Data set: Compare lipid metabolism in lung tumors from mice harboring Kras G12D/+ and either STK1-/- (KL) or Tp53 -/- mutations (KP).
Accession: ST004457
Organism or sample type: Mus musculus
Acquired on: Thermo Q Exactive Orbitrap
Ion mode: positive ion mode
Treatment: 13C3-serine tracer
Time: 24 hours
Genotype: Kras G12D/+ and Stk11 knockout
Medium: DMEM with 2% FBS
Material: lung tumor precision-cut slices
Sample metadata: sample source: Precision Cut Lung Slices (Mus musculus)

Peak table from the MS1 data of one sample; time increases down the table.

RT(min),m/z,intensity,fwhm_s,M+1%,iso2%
13.58,910.778,1.2e6,16,-,-
13.58,844.644,9.1e5,9,-,-
13.58,1685.544,7.8e5,4,-,-
13.58,793.614,6.2e5,7,-,-
13.59,568.530,2.1e6,6,51,-
13.59,885.776,1.1e6,7,-,-
13.59,579.582,8.0e5,6,-,-
13.59,835.717,6.6e5,7,-,-
13.59,650.644,6.5e5,6,-,-
13.59,674.572,5.9e5,9,-,-
13.59,714.618,5.7e5,9,-,-
13.60,932.864,1.9e6,21,73,-
13.60,885.810,1.5e6,26,-,-
13.60,812.543,1.1e6,9,-,-
13.60,954.751,8.5e5,12,-,-
13.60,956.739,7.4e5,7,78,-
13.60,1001.756,7.2e5,7,-,-
13.60,712.608,6.9e5,7,-,-
13.60,885.729,6.2e5,12,-,-
13.60,984.749,6.0e5,10,94,-
13.61,812.697,3.6e6,6,-,-
13.61,861.681,1.3e6,6,62,39
13.61,850.669,5.2e6,7,47,12
13.61,833.711,3.8e6,6,51,-
13.61,800.616,2.5e6,7,-,-
13.61,663.475,1.8e6,4,43,-
13.61,820.663,8.2e5,5,-,-
13.61,652.651,7.6e5,4,-,-
13.61,749.531,7.5e5,13,-,-
13.61,601.486,6.9e5,15,-,-
13.61,754.618,6.6e5,12,-,-
13.61,785.652,5.9e5,8,-,-
13.62,952.744,3.8e6,30,35,-
13.62,884.805,2.5e6,30,-,-
13.62,798.682,2.3e6,5,50,31
13.62,632.561,1.6e6,8,-,-
13.62,787.605,1.1e6,25,-,-
13.62,615.535,1.1e6,9,-,-
13.62,744.598,9.4e5,7,-,-
13.63,633.485,1.9e6,6,-,-
